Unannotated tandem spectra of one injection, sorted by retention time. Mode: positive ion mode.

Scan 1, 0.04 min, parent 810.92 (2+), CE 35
strong: m/z 736.64, 680.60, 679.80
medium: m/z 1221.67, 1165.61, 1164.61, 788.08, 737.58, 722.67, 665.96

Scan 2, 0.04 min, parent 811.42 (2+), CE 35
strong: m/z 736.64, 680.08
medium: m/z 1221.75, 1165.62, 1164.57, 788.16, 737.59, 722.62, 681.05, 665.77

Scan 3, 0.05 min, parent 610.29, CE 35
strong: m/z 448.27, 398.26, 397.26
medium: m/z 578.32, 577.35, 449.31, 436.22, 368.26, 365.27, 195.13

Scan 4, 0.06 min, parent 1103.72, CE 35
strong: m/z 1043.48, 666.33, 665.33
medium: m/z 1084.70, 1083.57, 1044.53, 892.42, 647.41, 607.27, 485.51

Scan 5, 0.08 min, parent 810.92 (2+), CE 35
strong: m/z 736.64, 680.09
medium: m/z 1165.59, 1164.53, 788.17, 737.60, 722.34, 681.27, 666.61, 665.84

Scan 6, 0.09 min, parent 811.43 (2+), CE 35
strong: m/z 1164.58, 737.15, 736.42, 680.15
medium: m/z 1165.62, 787.91, 722.57, 681.12, 666.55, 665.88

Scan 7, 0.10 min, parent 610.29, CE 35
strong: m/z 448.27, 397.27
medium: m/z 577.32, 449.28, 436.24, 398.29, 368.20, 365.25, 236.24, 195.13

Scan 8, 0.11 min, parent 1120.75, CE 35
strong: m/z 1102.56, 1044.39, 666.39, 665.24
medium: m/z 1103.54, 1101.58, 893.63, 892.51, 878.42, 647.63

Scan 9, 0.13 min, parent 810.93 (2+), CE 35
strong: m/z 1164.60, 737.09, 736.35, 680.56, 679.84
medium: m/z 788.64, 787.86, 722.74, 666.52, 665.89

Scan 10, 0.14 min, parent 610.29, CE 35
strong: m/z 448.26, 398.34, 397.29
medium: m/z 578.46, 577.40, 449.25, 436.31, 368.28, 365.38, 195.19

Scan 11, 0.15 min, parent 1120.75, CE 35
strong: m/z 1102.65, 666.43, 665.39
medium: m/z 1103.69, 1101.92, 1084.68, 1044.46, 893.32, 892.50, 647.33

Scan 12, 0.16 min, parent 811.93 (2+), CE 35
strong: m/z 736.75, 680.10
medium: m/z 1221.55, 1165.53, 1164.57, 793.22, 788.26, 722.65, 681.14, 666.23

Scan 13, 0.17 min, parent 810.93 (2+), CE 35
strong: m/z 1164.53, 737.08, 736.35, 722.78, 680.07, 666.08
medium: m/z 1221.66, 793.20, 787.86, 680.99

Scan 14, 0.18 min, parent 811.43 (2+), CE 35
strong: m/z 736.66, 680.12
medium: m/z 1165.61, 1164.56, 793.20, 788.19, 737.60, 722.69, 681.16, 665.86

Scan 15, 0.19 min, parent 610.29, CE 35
strong: m/z 448.22, 397.28
medium: m/z 578.41, 577.33, 449.25, 436.12, 398.29, 368.17, 365.23, 195.10

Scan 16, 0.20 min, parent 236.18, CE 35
strong: m/z 86.07
medium: m/z 87.14

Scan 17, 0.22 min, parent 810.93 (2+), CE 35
strong: m/z 736.64, 680.11
medium: m/z 1165.54, 1164.58, 788.11, 737.55, 722.60, 681.07, 666.63, 665.86

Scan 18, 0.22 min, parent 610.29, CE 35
strong: m/z 448.30, 398.32, 397.32
medium: m/z 577.31, 449.37, 436.29, 368.32, 365.35, 236.22, 195.10

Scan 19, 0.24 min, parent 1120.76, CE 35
strong: m/z 1102.55, 1084.52, 1044.50, 893.29, 666.40
medium: m/z 1101.42, 1085.74, 1045.41, 665.35, 598.59

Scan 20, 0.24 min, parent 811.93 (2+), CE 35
strong: m/z 736.65, 680.60, 679.84
medium: m/z 1221.58, 1164.61, 788.64, 787.85, 737.63, 722.57, 666.11

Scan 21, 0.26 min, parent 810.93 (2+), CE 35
strong: m/z 736.63, 680.57, 679.86
medium: m/z 1221.61, 1165.60, 1164.61, 788.10, 737.60, 722.73, 666.12

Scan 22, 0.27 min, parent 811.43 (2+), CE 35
strong: m/z 1164.62, 737.06, 736.35, 680.54, 679.86
medium: m/z 1221.55, 1165.61, 788.52, 722.69, 666.09

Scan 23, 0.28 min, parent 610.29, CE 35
strong: m/z 448.29, 397.18
medium: m/z 577.30, 449.33, 436.29, 398.24, 368.18, 365.27, 236.22, 195.16

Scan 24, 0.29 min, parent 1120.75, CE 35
strong: m/z 1102.57, 1044.40, 666.31, 665.33
medium: m/z 1101.41, 1084.67, 1045.51, 667.47, 648.29
weak: m/z 1103.38

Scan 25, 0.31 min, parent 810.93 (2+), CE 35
strong: m/z 736.62, 680.07
medium: m/z 1221.59, 1165.63, 1164.60, 788.16, 737.64, 722.53, 681.04, 666.08

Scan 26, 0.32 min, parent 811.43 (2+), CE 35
strong: m/z 1164.58, 737.07, 736.38, 680.59, 679.85, 666.13
medium: m/z 1165.57, 1065.53, 788.11, 722.50

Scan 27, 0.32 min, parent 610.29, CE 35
strong: m/z 448.24, 398.29, 397.31
medium: m/z 577.31, 449.24, 436.19, 396.57, 368.20, 365.33, 195.14

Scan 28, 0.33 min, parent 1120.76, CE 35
strong: m/z 1102.49, 1044.47, 666.34, 665.18
medium: m/z 1101.70, 1084.72, 1045.47, 893.38, 892.42, 648.36

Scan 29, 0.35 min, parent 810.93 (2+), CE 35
strong: m/z 736.65, 680.09
medium: m/z 1165.55, 1164.60, 1065.58, 787.90, 737.56, 722.57, 681.04, 666.72

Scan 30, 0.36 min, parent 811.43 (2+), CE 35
strong: m/z 736.61, 680.63, 679.89
medium: m/z 1165.62, 1164.62, 788.62, 787.85, 737.61, 722.71, 666.14

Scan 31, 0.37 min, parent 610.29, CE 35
strong: m/z 448.28, 398.37, 397.23
medium: m/z 577.32, 449.27, 436.24, 368.25, 365.26, 236.20, 195.19

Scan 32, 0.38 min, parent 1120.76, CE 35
strong: m/z 1102.56, 1044.67, 893.43, 666.45, 665.31
medium: m/z 1101.44, 1085.57, 1084.67, 1010.52, 570.42

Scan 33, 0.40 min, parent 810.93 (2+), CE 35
strong: m/z 1164.55, 788.22, 737.11, 736.48, 680.56, 679.88
medium: m/z 1165.59, 793.34, 722.59, 666.14

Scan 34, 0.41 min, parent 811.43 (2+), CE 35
strong: m/z 736.63, 680.10
medium: m/z 1165.59, 1164.58, 788.67, 787.91, 737.62, 722.57, 681.04, 666.59

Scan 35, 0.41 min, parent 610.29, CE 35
strong: m/z 448.28, 397.24
medium: m/z 578.38, 577.28, 449.29, 436.24, 398.36, 368.24, 365.27, 195.13

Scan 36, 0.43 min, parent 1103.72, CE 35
strong: m/z 1044.59, 1043.38, 666.36, 665.33
medium: m/z 1084.64, 1083.74, 667.40, 648.45, 647.35, 485.37

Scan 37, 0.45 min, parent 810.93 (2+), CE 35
strong: m/z 736.62, 680.14
medium: m/z 1165.52, 1164.52, 788.16, 737.56, 722.66, 681.14, 666.57, 665.88

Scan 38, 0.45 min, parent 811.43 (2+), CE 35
strong: m/z 736.65, 680.09
medium: m/z 1221.60, 1165.62, 1164.55, 788.19, 737.51, 722.73, 681.04, 666.19

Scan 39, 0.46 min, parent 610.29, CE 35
strong: m/z 448.28, 398.29, 397.26
medium: m/z 577.27, 449.30, 436.11, 368.16, 365.39, 236.30, 195.12

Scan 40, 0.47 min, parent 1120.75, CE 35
strong: m/z 1102.67, 1102.00, 1084.74, 1044.52, 666.41, 665.33
medium: m/z 1093.84, 987.43, 846.62, 667.47

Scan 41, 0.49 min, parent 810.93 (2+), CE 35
strong: m/z 736.64, 680.11
medium: m/z 1221.59, 1165.58, 1164.62, 788.15, 737.62, 722.65, 680.91, 666.13

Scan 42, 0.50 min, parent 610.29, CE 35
strong: m/z 448.23, 398.30, 397.27
medium: m/z 577.26, 449.30, 436.14, 368.33, 365.28, 236.19, 195.08

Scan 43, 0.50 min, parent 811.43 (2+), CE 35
strong: m/z 736.65, 680.08
medium: m/z 1165.62, 1164.58, 793.22, 788.13, 737.63, 722.76, 681.00, 666.15

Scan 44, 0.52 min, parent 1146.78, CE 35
strong: m/z 1101.49
medium: m/z 1102.55
weak: m/z 1086.85, 1043.39, 665.29

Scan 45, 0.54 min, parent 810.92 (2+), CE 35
strong: m/z 736.62, 680.14
medium: m/z 1221.63, 1165.58, 1164.56, 788.16, 737.54, 722.65, 681.11, 666.13

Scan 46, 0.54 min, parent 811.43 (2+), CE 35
strong: m/z 736.63, 680.09
medium: m/z 1165.58, 1164.55, 788.18, 737.58, 722.70, 681.11, 666.60, 665.89

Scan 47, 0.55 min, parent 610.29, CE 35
strong: m/z 577.31, 449.26, 448.28, 397.21
medium: m/z 436.28, 398.26, 368.30, 365.34, 236.14, 195.21

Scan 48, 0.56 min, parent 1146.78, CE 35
strong: m/z 1101.41
medium: m/z 1102.47, 665.38
weak: m/z 1087.51, 1043.97, 1043.32

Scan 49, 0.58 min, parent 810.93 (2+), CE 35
strong: m/z 736.69, 680.08
medium: m/z 1165.59, 1164.53, 793.23, 788.13, 737.56, 722.67, 681.05, 666.52

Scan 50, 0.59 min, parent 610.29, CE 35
strong: m/z 448.29, 397.29
medium: m/z 577.23, 449.29, 436.26, 398.31, 396.60, 368.27, 365.26, 195.14

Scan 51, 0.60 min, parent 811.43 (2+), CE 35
strong: m/z 736.61, 680.12
medium: m/z 1165.62, 1164.62, 788.16, 737.52, 723.15, 681.01, 666.57, 665.90

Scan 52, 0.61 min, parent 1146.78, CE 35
strong: m/z 1101.41
medium: m/z 1102.51
weak: m/z 1043.56, 665.20

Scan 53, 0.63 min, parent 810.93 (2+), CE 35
strong: m/z 736.64, 680.11
medium: m/z 1221.62, 1165.60, 1164.54, 788.27, 737.57, 681.08, 666.58, 665.90

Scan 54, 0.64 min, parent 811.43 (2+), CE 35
strong: m/z 736.63, 680.08
medium: m/z 1165.60, 1164.57, 1065.55, 788.13, 737.55, 722.45, 681.11, 665.90

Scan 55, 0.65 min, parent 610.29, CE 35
strong: m/z 449.31, 448.30, 398.28, 397.23
medium: m/z 578.42, 577.30, 436.24, 368.19, 365.29, 195.07

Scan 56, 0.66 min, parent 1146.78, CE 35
strong: m/z 1101.45
weak: m/z 1102.24, 1043.47, 666.09

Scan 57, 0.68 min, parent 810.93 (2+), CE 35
strong: m/z 736.67, 680.08
medium: m/z 1221.62, 1165.61, 1164.55, 793.30, 788.22, 737.70, 681.05, 666.13

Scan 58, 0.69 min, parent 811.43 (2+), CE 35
strong: m/z 1164.51, 788.12, 737.09, 736.44, 722.65, 680.97, 680.03
medium: m/z 1165.54, 1065.47, 665.94

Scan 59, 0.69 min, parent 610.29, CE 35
strong: m/z 448.30, 397.27
medium: m/z 578.35, 577.34, 449.29, 436.26, 398.30, 368.12, 365.18, 195.12

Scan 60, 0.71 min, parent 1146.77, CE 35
strong: m/z 1101.50
medium: m/z 1102.52, 1083.61, 1043.39
weak: m/z 1088.04, 1068.65, 892.35

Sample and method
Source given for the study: Solanum melongena
Mass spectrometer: LTQ-FT (Thermo Fisher Scientific)
This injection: tissue: flesh of fruit; organism: Solanum melongena; cultivar: Senryounigou
Data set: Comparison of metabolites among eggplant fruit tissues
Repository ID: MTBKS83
